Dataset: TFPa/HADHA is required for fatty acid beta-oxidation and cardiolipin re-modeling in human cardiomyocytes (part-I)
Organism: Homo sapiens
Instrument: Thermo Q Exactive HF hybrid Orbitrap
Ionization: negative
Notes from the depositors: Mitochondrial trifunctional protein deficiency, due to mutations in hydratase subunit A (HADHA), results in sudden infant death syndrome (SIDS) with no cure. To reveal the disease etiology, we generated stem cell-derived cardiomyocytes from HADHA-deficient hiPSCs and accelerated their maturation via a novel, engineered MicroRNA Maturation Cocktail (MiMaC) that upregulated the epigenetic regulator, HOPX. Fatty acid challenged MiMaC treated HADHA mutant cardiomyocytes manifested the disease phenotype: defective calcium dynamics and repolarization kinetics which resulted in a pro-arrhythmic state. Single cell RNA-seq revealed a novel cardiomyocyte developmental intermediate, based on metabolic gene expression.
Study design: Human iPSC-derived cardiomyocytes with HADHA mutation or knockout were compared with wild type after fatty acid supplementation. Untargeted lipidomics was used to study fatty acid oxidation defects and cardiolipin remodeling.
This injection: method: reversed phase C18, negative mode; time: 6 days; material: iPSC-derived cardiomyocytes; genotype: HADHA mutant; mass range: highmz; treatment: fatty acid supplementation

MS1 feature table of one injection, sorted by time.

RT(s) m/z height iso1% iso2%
485 1506.924 2.6e5 76 41
485 1607.939 1.9e5 105 58
485 1601.919 1.7e5 98 44
485 1593.921 1.5e5 91 -
487 1555.937 1.5e5 - -
487 1547.923 3.1e5 - -
487 1454.432 1.7e5 51 -
488 1448.692 3.0e5 - -
488 1448.299 1.9e5 - -
489 1447.751 1.0e6 77 -
489 1449.183 8.5e5 - -
489 1448.798 7.4e5 - -
489 1485.912 3.6e5 - -
489 1453.976 3.0e5 49 -
489 1468.443 4.0e5 - -
489 1468.948 2.7e5 - -
489 1459.448 1.9e5 - -
489 1447.628 1.8e5 - -
489 1418.928 1.7e5 - -
490 1486.921 2.8e5 70 -
490 1432.935 2.2e5 81 -
490 1447.964 1.5e8 89 43
490 1469.945 1.5e7 90 -
490 1448.178 1.0e6 - -
490 1545.929 7.5e5 98 -
490 1547.896 4.5e5 105 62
490 1466.943 4.0e5 174 -
490 1448.240 3.8e5 90 -
490 1450.188 3.6e5 - -
490 1447.689 3.4e5 - -
490 1524.002 1.9e5 71 -
490 1539.935 1.8e5 - -
490 1449.304 1.5e5 - -
491 1530.952 1.5e5 - -
492 1532.941 2.7e5 77 47
492 1627.942 2.2e5 86 52
492 1491.930 2.2e5 100 -
492 1551.947 1.0e6 94 51
492 1537.927 3.8e5 92 -
492 1547.945 2.5e5 - -
492 1619.937 1.7e5 68 -
492 1634.957 1.6e5 - -
493 1527.907 4.3e5 80 73
493 1633.957 2.1e5 - -
493 1409.951 5.1e5 75 38
497 1473.980 2.3e7 91 45
497 1495.961 6.0e6 91 48
497 1435.965 1.6e6 88 44
497 1577.967 6.5e5 100 56
497 1554.926 4.9e5 74 42
497 1580.945 3.9e5 77 36
497 1571.950 2.9e5 101 56
497 1563.949 2.4e5 91 51
497 1558.955 2.3e5 77 33
497 1517.944 2.2e5 95 65
497 1459.955 2.0e5 - -
497 1659.972 1.9e5 92 43
497 1373.940 1.7e5 - -
497 1470.366 7.0e5 111 95
498 1469.366 4.7e5 - -
498 1488.355 7.0e5 83 -
498 1457.947 4.1e5 92 -
498 1459.336 3.5e5 138 -
498 1463.335 4.9e5 67 37
498 1371.933 4.8e5 81 -
498 1486.355 4.6e5 134 -
498 1490.353 4.1e5 57 -
498 1393.914 1.5e5 - -
501 1397.949 3.6e6 86 40
501 1419.931 1.1e6 82 -
501 1521.979 9.1e5 91 48
503 1499.995 3.2e6 90 41
503 1578.970 1.7e5 - -
504 1474.982 6.1e6 - -
504 1495.962 1.7e6 92 -
504 1461.988 2.1e5 98 45
504 1527.947 4.5e5 98 -
504 1503.906 2.9e5 100 71
504 1335.343 2.0e5 133 -
504 1467.928 1.8e5 - -
506 1423.965 2.2e7 87 42
506 1445.946 4.8e6 85 -
506 1530.926 3.7e5 - -
506 1513.932 2.0e5 79 -
506 1424.174 1.5e5 69 45
507 1473.975 7.1e6 - -
508 1526.008 1.9e5 108 -
508 1455.994 2.4e5 - -
509 1550.903 2.5e5 - -
509 1551.921 1.7e5 64 -
510 1449.980 1.2e8 89 43
510 1471.961 1.5e7 89 -
510 1450.194 7.8e5 85 36
510 1449.766 7.8e5 76 40
510 1547.946 6.8e5 92 -
510 1539.944 4.0e5 - -
510 1468.952 3.1e5 189 -
510 1534.950 3.1e5 - -
510 1449.703 2.5e5 - -
510 1450.256 2.3e5 264 -
510 1488.928 2.1e5 70 -
510 1501.154 2.0e5 - -
510 1541.951 1.9e5 - -
510 1440.187 1.5e5 82 84
510 1456.999 1.5e5 - -
511 1549.958 3.0e5 - -
511 1630.956 1.9e5 - -
512 1553.966 1.0e6 90 54
512 1529.918 5.7e5 74 73
512 1540.955 4.6e5 - -
512 1493.940 3.1e5 99 -
512 1487.922 2.5e5 - -
512 1535.964 2.5e5 41 29
512 1412.970 2.4e5 - -
512 1621.958 2.1e5 92 30
512 1629.945 2.1e5 - -
512 1635.965 1.9e5 82 -
512 1502.155 1.7e5 78 -
512 1496.965 1.5e5 - -
513 1411.966 2.4e5 - -
514 1557.938 3.8e5 51 -
514 1481.011 1.8e5 - -
514 1575.967 1.5e5 - -
515 1475.996 1.7e7 90 43
515 1565.963 1.8e5 - -
515 1497.977 4.2e6 92 49
515 1579.982 4.8e5 - -
515 1581.981 2.8e5 - -
515 1583.958 2.5e5 - -
515 1573.968 2.1e5 100 -
515 1519.957 1.9e5 85 -
515 1560.969 1.5e5 88 -
517 1580.984 4.7e5 - -
517 1438.985 7.7e5 47 -
517 1566.968 1.5e5 - -
517 1457.986 1.9e5 83 -
517 1582.959 3.2e5 - -
518 1437.981 8.4e5 - -
518 1544.385 3.4e5 132 -
518 1459.965 2.5e5 91 -
518 1565.372 2.3e5 - -
518 1548.382 1.6e5 64 34
519 1533.355 2.1e5 - -
519 1546.383 3.7e5 67 -
519 1534.356 3.4e5 141 -
519 1560.374 3.2e5 147 -
519 1543.384 2.3e5 - -
521 1502.012 3.7e6 96 46
521 1523.994 1.2e6 93 50
521 1463.998 3.0e5 88 43
521 1373.949 2.2e5 85 42
522 1399.965 1.5e6 86 41
522 1421.947 5.1e5 87 -
522 1606.002 1.5e5 - -
526 1425.981 9.2e6 86 41
526 1447.962 2.3e6 88 -
526 1533.934 4.1e5 - -
526 1529.953 1.8e5 98 -
526 1505.921 1.5e5 94 -
527 1532.938 4.7e5 - -
527 1528.026 4.3e5 - -
527 1410.365 2.7e5 116 85
527 1409.360 1.7e5 - -
528 1457.009 5.2e5 - -
528 1529.027 4.1e5 38 -
528 1496.964 3.0e5 - -
528 1623.966 1.9e5 - -
528 1425.382 1.6e5 95 54
528 1541.963 3.9e5 101 46
528 1638.994 2.1e5 - -
529 1451.996 6.2e7 89 42
529 1473.977 1.3e7 91 49
529 1555.981 9.9e5 93 72
529 1531.935 5.5e5 - -
529 1558.960 5.4e5 - -
529 1549.962 5.2e5 116 47
529 1452.210 4.3e5 77 41
529 1451.781 3.9e5 82 41
529 1536.969 3.1e5 97 33
529 1534.931 2.3e5 60 -
529 1631.969 2.2e5 - -
529 1624.976 1.8e5 - -
529 1489.947 1.8e5 108 55
529 1458.011 1.8e5 - -
529 1495.960 3.9e5 - -
529 1637.989 2.5e5 - -
529 1470.956 1.6e5 149 -
530 1632.970 1.9e5 - -
530 1453.169 1.6e5 - -
532 1478.011 7.8e6 89 45
532 1499.993 2.1e6 92 -
532 1559.959 4.0e5 51 -
532 1577.971 1.5e5 75 -
534 1581.998 2.5e5 101 57
534 1460.002 2.4e5 76 -
534 1584.974 1.9e5 74 41
537 1439.998 2.3e5 84 -
538 1636.394 4.3e5 - -
538 1611.373 2.6e5 - -
539 1637.393 3.8e5 76 50
539 1634.394 2.3e5 153 -
539 1608.376 2.2e5 137 -
539 1619.403 2.1e5 98 -
539 1528.019 2.1e5 - -
539 1612.373 2.0e5 60 -
539 1466.014 1.7e5 87 41
539 1504.029 1.2e6 94 -
539 1526.011 3.9e5 - -
539 1507.040 2.0e5 27 7
540 1506.036 5.4e5 - -
540 1527.014 3.7e5 - -
544 1375.966 1.8e5 89 37
545 1401.981 9.0e5 88 42
545 1423.964 3.0e5 85 -
545 1530.043 1.5e5 95 -
546 1427.998 3.8e6 85 40
546 1478.003 1.5e6 - -
546 1449.979 1.3e6 87 -
546 1557.998 3.1e5 - -
546 1533.954 2.6e5 114 85
547 1454.013 7.5e6 89 43
547 1475.994 2.4e6 90 -
547 1559.002 2.8e5 59 -
549 1560.973 2.1e5 75 44
551 1480.028 1.8e6 88 43
551 1502.010 6.4e5 88 -
555 1506.045 2.0e5 90 45
563 1425.981 4.0e5 - -
563 1377.983 1.8e5 86 -
563 1403.999 1.1e6 87 40
563 1426.985 3.6e5 55 -
565 1430.015 7.2e5 87 41
565 1451.996 2.8e5 90 -
566 1458.037 3.6e5 - -
567 1456.030 8.6e5 88 -
567 1478.011 3.1e5 86 -
568 1482.045 2.5e5 85 41
715 1264.029 2.5e5 92 46
723 1262.012 2.7e5 96 46
723 1222.915 2.7e5 98 62
729 1290.153 4.6e5 103 53
729 1304.168 9.9e5 107 55
729 1280.124 4.5e5 97 77
729 1205.889 1.8e5 106 74
729 1337.000 1.4e5 94 65
731 1326.189 2.0e5 101 50
731 1250.938 1.5e5 - -
733 1372.229 4.2e6 110 58
733 1358.214 1.9e6 106 57
733 1348.186 1.6e6 107 87
733 1328.090 6.5e5 106 -
733 1256.051 5.9e5 98 -
733 1247.934 4.0e5 101 74
733 1376.219 2.9e5 46 14
733 1485.226 2.5e5 77 -
733 1442.177 2.1e5 119 96
736 1440.294 2.7e6 114 64
736 1426.278 1.2e6 111 62
736 1370.137 1.1e6 109 77
736 1416.249 9.7e5 106 91
736 1330.094 4.5e5 49 -
736 1258.055 3.7e5 46 14
736 1431.099 2.2e5 - -
736 1484.224 2.0e5 - -
736 1374.144 1.8e5 34 10
737 1553.306 2.4e5 - -
737 1406.108 2.4e5 101 102
737 1430.096 1.9e5 - -
737 1292.028 1.9e5 100 89
738 1373.141 4.3e5 - -
738 1432.100 1.7e5 - -
739 1508.356 5.8e5 117 68
739 1494.340 2.8e5 112 71
739 1484.314 1.8e5 126 103
745 1554.307 1.8e5 56 -
745 1552.304 1.7e5 - -
747 1208.300 5.4e5 93 43
747 1222.315 5.8e5 97 47
749 1236.330 2.2e5 93 46
749 1264.361 4.4e5 96 46
749 1250.346 4.3e5 99 49
751 1306.408 4.0e5 96 49
751 1292.393 4.0e5 95 49
751 1278.377 2.0e5 96 46
753 1348.455 3.6e5 99 52
753 1334.439 3.4e5 101 51
753 1320.424 1.6e5 97 47
755 1376.486 2.4e5 104 56
756 1390.502 2.5e5 106 58
757 1432.549 1.8e5 108 62
757 1418.534 1.7e5 109 62
759 1460.580 1.4e5 113 63
